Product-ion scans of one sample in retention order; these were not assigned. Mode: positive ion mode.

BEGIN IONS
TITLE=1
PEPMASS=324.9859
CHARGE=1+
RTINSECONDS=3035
81.0413 6
111.1295 14
119.0807 2
123.0946 3
125.1041 7
139.1053 8
149.1394 9
153.1684 3
154.1126 3
163.8412 2
165.0416 2
167.1003 4
169.1526 11
177.0956 6
193.1084 6
199.2003 6
208.2528 4
209.2099 3
219.2686 2
229.2282 3
240.2279 3
249.1526 3
251.2043 7
255.2860 4
265.2736 16
267.1998 14
268.2841 5
277.1213 4
278.1732 3
281.1478 5
282.2191 5
289.1406 18
293.3035 5
296.3142 13
307.2838 100
308.3276 16
END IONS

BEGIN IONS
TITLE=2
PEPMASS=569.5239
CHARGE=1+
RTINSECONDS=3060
217.1944 5
258.1598 4
267.2633 5
270.9186 4
281.2790 4
296.3571 5
326.1681 7
337.3888 4
343.2408 6
354.3724 6
359.7186 5
389.1902 4
413.4888 5
430.2168 8
453.4286 4
461.4659 5
469.5274 10
476.8353 7
481.5738 5
495.3975 5
500.9314 5
507.5526 4
509.3508 19
511.3810 13
513.3023 29
514.4510 5
519.4747 13
525.4604 7
533.5360 11
534.6199 10
539.6111 5
541.2363 8
550.5117 10
551.4619 100
552.5014 33
561.0154 4
END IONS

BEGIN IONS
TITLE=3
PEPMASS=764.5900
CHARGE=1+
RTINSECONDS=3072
183.9949 10
337.2827 1
577.5315 5
578.6432 5
579.5866 32
623.5728 57
666.5295 10
706.5577 100
END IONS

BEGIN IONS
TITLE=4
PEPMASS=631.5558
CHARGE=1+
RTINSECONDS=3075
133.0820 7
135.0163 7
144.9874 10
149.0400 6
159.1206 7
161.1194 12
163.0399 18
164.1117 8
173.0677 10
175.1463 14
177.1374 7
187.1761 7
188.0822 7
190.2371 10
201.1917 7
203.1552 9
215.1530 9
217.1435 7
229.1387 7
267.2824 20
268.2621 18
271.2075 13
272.2436 20
289.2442 25
290.2182 24
327.3186 9
328.2796 11
341.3348 11
342.3733 11
345.3259 73
346.2938 100
347.3042 20
556.5898 22
557.6605 9
574.7152 8
613.6010 10
END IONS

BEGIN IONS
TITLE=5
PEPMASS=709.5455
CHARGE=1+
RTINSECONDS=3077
124.9997 2
184.0734 100
185.0770 37
186.0777 27
187.0815 4
END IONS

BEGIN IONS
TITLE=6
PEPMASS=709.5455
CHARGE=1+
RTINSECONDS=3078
184.0091 100
185.0087 34
186.0063 21
187.0065 2
END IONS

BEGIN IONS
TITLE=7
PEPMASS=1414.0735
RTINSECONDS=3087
98.9840 1
124.9998 4
184.0733 100
185.0769 10
186.0776 1
198.0891 2
706.5381 11
707.5418 13
708.5453 3
END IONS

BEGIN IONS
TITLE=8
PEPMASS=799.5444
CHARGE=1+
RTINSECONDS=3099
339.3028 2
341.2834 2
433.2469 5
441.2931 3
443.2452 3
459.2663 100
461.2577 85
487.3005 7
614.5881 1
739.5390 1
781.5601 16
END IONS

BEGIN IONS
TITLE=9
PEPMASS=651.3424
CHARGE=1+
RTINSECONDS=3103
137.1381 1
153.1691 1
155.0124 1
171.1400 1
181.1691 2
199.1216 2
239.1795 2
267.2479 1
277.2708 14
279.2297 1
294.3563 2
295.3143 94
322.0272 43
341.3151 12
367.3741 2
539.4338 2
577.6866 3
591.6838 3
593.5496 2
594.4668 1
595.4838 4
605.7118 2
632.1196 4
633.1066 10
634.3085 100
END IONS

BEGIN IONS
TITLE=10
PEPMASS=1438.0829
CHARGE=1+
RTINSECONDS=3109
704.7424 1
706.6240 86
707.3480 3
720.6619 12
732.6446 100
733.6254 2
746.6384 15
791.7144 1
817.8186 1
889.6912 5
915.7145 6
916.7463 1
917.7371 1
1379.1262 5
END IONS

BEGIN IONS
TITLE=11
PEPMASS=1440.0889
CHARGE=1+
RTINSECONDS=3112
706.6829 88
707.6736 92
708.6598 14
720.6743 12
721.6906 14
722.8060 2
732.7180 90
733.6818 100
734.6757 19
746.6937 13
747.6826 15
748.6344 2
818.8225 1
889.7239 5
890.7311 6
891.7494 1
915.6638 5
916.7249 7
917.7322 2
1380.1886 8
1381.2281 2
END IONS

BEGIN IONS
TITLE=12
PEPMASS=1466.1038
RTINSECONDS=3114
732.6353 81
733.6371 100
734.6317 27
746.6531 10
747.6425 14
748.6989 4
818.8176 1
915.6342 4
916.6765 6
917.7242 2
1406.0945 3
1407.2068 3
END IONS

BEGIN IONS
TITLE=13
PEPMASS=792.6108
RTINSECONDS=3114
112.9955 1
124.9995 2
129.8325 1
135.0513 1
146.9818 23
156.8810 1
160.1981 1
163.8504 1
167.8547 1
184.0733 100
185.0767 11
186.0783 4
385.2717 2
437.4804 1
465.2306 1
479.8071 1
518.3064 1
537.2922 1
587.5023 13
607.5468 2
609.4853 38
651.5227 5
662.5168 1
669.6680 1
671.3520 1
694.4675 3
714.3333 1
733.4769 19
754.5488 2
END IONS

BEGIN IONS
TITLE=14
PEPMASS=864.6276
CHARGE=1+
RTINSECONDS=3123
522.5574 12
540.5744 100
541.1975 3
679.6287 3
702.5736 12
806.5954 4
846.7455 1
END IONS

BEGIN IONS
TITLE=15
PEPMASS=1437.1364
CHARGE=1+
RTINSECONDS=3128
704.8149 4
705.7064 61
719.7325 3
732.6369 100
733.6560 3
746.6970 9
835.7250 2
856.5973 2
888.7826 2
915.6752 92
916.6731 3
1378.1179 2
END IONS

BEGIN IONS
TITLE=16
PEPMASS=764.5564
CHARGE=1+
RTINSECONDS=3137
184.0154 100
227.2181 3
255.2864 1
283.2537 4
480.4128 3
524.3790 11
577.5534 1
578.6624 1
579.6415 6
623.5789 32
666.6343 2
705.5847 1
706.5948 4
END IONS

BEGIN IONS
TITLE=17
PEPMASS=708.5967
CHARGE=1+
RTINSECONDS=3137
124.9997 3
184.0733 100
185.0768 35
186.0776 23
187.0812 2
END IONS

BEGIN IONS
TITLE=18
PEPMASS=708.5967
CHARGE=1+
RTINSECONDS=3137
184.0057 100
184.9878 33
185.9903 20
186.9964 2
689.6771 3
690.7487 3
END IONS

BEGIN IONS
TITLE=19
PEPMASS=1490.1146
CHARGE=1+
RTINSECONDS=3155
732.6165 92
746.6444 13
758.6071 100
772.7438 13
817.6973 1
856.5956 1
915.6343 6
941.6423 5
1431.1223 6
END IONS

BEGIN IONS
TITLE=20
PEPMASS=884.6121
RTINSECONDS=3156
184.0915 52
227.2460 18
324.0955 20
346.2075 15
361.3579 14
457.3312 15
476.5144 16
498.3675 12
504.5359 79
507.4771 18
540.5941 13
551.5065 15
560.6932 23
602.4179 26
606.5942 15
608.7571 20
629.8134 13
643.7750 17
644.4937 19
660.1808 19
674.8487 16
675.7595 12
680.6089 25
686.6967 16
698.7598 14
701.6029 29
786.6761 12
796.5954 20
823.9176 18
824.6787 85
825.8699 13
830.8449 16
844.4297 18
849.6384 19
865.8702 58
866.8043 100
END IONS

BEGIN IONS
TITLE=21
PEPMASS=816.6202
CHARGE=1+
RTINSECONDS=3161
183.9720 32
184.9187 2
220.2585 1
522.6772 1
548.7607 1
561.6463 1
605.6410 10
617.6516 4
629.7053 13
630.6290 20
631.6288 100
632.7737 1
633.6160 3
657.4303 1
675.7419 2
718.4650 7
731.7065 2
740.6888 2
757.7028 5
758.6046 45
760.5206 1
784.4439 1
798.9586 4
799.7401 4
END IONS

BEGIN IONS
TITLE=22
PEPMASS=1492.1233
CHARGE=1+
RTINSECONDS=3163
732.6880 71
733.6902 97
734.7070 28
746.7215 12
747.7404 14
748.8279 3
757.5549 1
758.7341 73
759.7177 100
760.6960 36
772.7388 11
773.7375 12
774.7646 4
818.8920 1
844.9441 3
915.7507 5
916.7429 4
917.6519 2
941.9604 3
942.8344 5
943.7426 4
1432.1626 5
1433.2418 6
END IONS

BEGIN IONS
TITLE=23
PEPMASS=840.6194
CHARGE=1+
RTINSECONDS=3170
629.5901 4
641.7333 5
653.6650 7
654.6268 15
655.6638 100
699.6655 3
742.6801 1
753.8151 1
781.6101 5
782.7503 53
822.8748 4
END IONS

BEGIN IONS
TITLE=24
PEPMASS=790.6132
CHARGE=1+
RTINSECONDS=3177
184.0024 54
506.5009 1
524.4454 5
591.6171 15
603.7037 4
604.8933 7
605.6649 100
606.5055 2
649.6223 9
692.5927 7
729.6828 3
730.6123 25
731.6107 10
732.6673 40
772.7349 2
END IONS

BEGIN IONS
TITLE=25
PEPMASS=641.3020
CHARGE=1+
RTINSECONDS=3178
267.2507 67
340.0049 30
621.7475 1
623.0153 6
624.2322 100
END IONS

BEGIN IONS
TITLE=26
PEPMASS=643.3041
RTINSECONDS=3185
133.1041 1
137.0734 2
145.1290 3
153.0378 2
161.1361 2
165.1002 3
173.0351 2
191.1967 3
193.1875 2
205.1870 2
231.2072 2
247.0852 2
249.3062 2
251.0822 1
261.2251 3
267.1838 57
268.2492 14
269.2217 17
285.3349 14
303.1866 3
319.3336 2
340.0318 8
341.2336 21
342.0335 19
345.2837 2
355.3506 1
359.2863 20
551.6538 3
623.6488 1
625.4744 26
626.2929 100
END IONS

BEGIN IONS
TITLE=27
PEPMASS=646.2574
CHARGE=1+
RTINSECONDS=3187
135.0390 20
159.0055 9
178.0618 9
186.0468 9
191.1152 15
226.1586 10
256.2464 14
285.2661 42
286.2317 18
287.2858 9
303.3291 17
325.2929 18
342.3992 15
359.2425 32
360.3424 63
361.2513 32
364.2580 30
437.5309 17
524.6027 12
542.6655 13
568.3383 12
571.8735 14
583.7100 20
587.5108 13
588.5829 19
589.4185 26
590.9665 9
595.6285 16
611.8352 11
614.1734 10
614.8613 11
618.7076 10
627.5745 59
628.6196 100
629.5552 29
637.1066 10
END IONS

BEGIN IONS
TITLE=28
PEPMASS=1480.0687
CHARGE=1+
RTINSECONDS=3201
539.7207 1
720.6229 51
721.6476 67
722.6074 78
723.7284 19
733.6127 3
734.7843 8
735.7266 17
736.6830 11
737.6621 13
747.6359 7
749.8975 2
758.6379 29
759.6675 79
760.6899 100
761.6827 53
772.9911 3
773.8867 8
774.7357 13
775.6116 3
806.6901 2
843.9874 2
844.7622 2
882.6102 7
884.7739 2
903.7704 2
904.5354 2
905.7910 13
906.6680 6
941.8071 2
942.7512 8
943.8235 11
1418.9779 2
1421.0446 4
1421.9969 10
1422.6714 2
END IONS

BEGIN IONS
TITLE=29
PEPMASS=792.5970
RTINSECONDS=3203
183.9679 62
508.4472 1
605.6039 12
606.6897 20
607.6063 79
608.3226 1
649.6036 11
650.6063 54
651.5633 100
END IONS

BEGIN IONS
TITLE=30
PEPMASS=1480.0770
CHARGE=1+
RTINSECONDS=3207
494.3810 1
720.5518 67
721.5802 100
722.6157 51
723.4547 1
732.5985 2
733.6494 3
734.6938 5
735.7365 11
736.7092 8
746.6996 2
747.6382 5
757.7361 2
758.6028 74
759.6016 96
760.7096 58
762.5897 2
766.8312 1
772.6348 8
773.6035 24
774.5374 11
790.6769 2
807.8767 4
843.7322 2
844.6826 1
845.9856 2
903.6819 2
904.7186 4
924.5087 2
941.6943 3
942.9297 6
943.7448 8
1419.9736 3
1421.1044 17
END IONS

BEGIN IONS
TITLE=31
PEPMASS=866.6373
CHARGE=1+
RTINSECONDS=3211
471.2203 1
537.6484 1
557.3077 1
584.2773 2
598.6204 2
607.0156 2
611.6863 3
654.6678 1
655.6876 17
667.6992 7
672.3820 1
679.6120 1
681.7148 30
683.5221 2
748.9727 1
765.5675 2
781.6618 4
783.5573 3
784.5529 2
805.9755 2
806.5983 5
807.6163 7
808.6578 100
821.7748 2
848.8502 10
849.6772 2
857.3263 1
END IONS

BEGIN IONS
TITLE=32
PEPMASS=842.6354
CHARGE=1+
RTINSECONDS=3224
183.9490 48
631.6365 3
643.7237 3
655.7162 9
656.7424 15
657.6702 100
658.3741 1
659.5557 2
740.9127 1
744.6062 2
755.6447 2
758.6766 1
782.7164 3
783.7274 10
784.6525 30
824.5979 3
END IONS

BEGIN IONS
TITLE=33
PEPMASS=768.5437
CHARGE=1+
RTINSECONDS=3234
91.0540 1
93.0697 1
95.0853 4
97.1011 1
105.0698 1
109.1011 2
119.0857 1
121.1013 2
123.1169 1
124.9998 2
131.0852 1
133.1014 1
135.1169 1
146.9818 77
184.0734 100
185.0770 6
186.0779 2
203.1791 1
265.2523 2
339.2895 4
340.2929 6
341.2959 3
427.2230 1
441.2373 1
453.2373 2
467.2531 2
563.5037 43
585.4850 66
586.4871 1
625.5192 2
626.5222 3
627.5261 30
670.4749 8
709.4777 22
768.5524 8
END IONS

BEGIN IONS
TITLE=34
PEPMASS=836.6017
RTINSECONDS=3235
183.9839 48
184.9937 11
186.0088 3
208.0400 1
522.5920 1
523.4682 1
629.6633 2
651.6163 100
652.3476 1
738.6589 2
749.0787 3
749.7059 5
754.6995 5
END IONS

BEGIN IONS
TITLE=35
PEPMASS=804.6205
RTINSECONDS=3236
183.9968 3
605.6409 100
619.6915 1
621.6260 5
649.6335 10
744.6726 3
745.6312 21
746.6951 29
END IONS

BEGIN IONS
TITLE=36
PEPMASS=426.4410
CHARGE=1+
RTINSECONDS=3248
102.0837 7
123.0065 7
131.0245 7
144.0664 4
147.0070 4
159.0726 4
174.2112 5
176.1810 9
184.1247 5
212.1832 9
217.0786 6
259.2781 21
281.2837 8
283.2798 4
295.2932 7
296.2618 6
308.3695 4
311.2926 11
317.3138 9
320.3564 9
325.3542 4
342.2151 9
349.2077 4
354.2155 10
357.4005 5
365.6777 6
366.4217 7
368.3000 10
370.3292 11
384.4000 5
394.4589 11
395.7270 6
398.3033 4
399.1952 6
408.4381 100
418.4079 6
END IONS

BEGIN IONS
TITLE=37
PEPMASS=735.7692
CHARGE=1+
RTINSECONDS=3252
184.0658 2
252.2455 1
350.2902 25
361.3094 10
364.3188 1
368.4519 98
369.4447 100
376.2796 34
378.3915 2
387.3260 12
595.6524 1
718.6824 8
END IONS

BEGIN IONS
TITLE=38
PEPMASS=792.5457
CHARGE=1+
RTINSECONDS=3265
184.0493 19
185.0295 1
605.6798 2
606.6865 4
607.7044 16
651.6423 100
652.2513 3
END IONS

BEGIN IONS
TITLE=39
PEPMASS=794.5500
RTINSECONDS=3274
184.0243 100
184.9834 17
186.0080 1
611.6060 10
652.6613 7
653.6259 3
735.5931 46
END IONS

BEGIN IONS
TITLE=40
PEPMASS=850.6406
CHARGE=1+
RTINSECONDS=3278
184.0750 1
184.8058 1
222.0201 4
223.0490 1
262.1346 2
361.4150 2
481.5191 1
485.6981 1
522.3878 1
524.4780 1
551.6986 1
566.4394 2
577.6757 2
606.6552 2
639.7858 3
651.6372 100
654.5103 1
661.5320 2
665.7019 17
666.7770 2
667.7839 3
709.7233 4
729.6359 28
730.7067 3
737.0568 2
748.4351 1
749.6682 25
752.7428 5
763.7836 7
768.6562 92
769.5010 4
775.1830 1
791.7242 7
792.7417 16
814.6804 1
832.7037 12
END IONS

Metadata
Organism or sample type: Homo sapiens
MS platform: LTQ Orbitrap Velos
Preparation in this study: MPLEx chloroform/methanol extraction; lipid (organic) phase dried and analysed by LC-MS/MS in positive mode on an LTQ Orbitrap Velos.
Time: 18 hours
Material: Calu-3 2B4 cells
Treatment: MERS-CoV delta16 mutant infection
Method: lipidomics, positive mode
Dataset: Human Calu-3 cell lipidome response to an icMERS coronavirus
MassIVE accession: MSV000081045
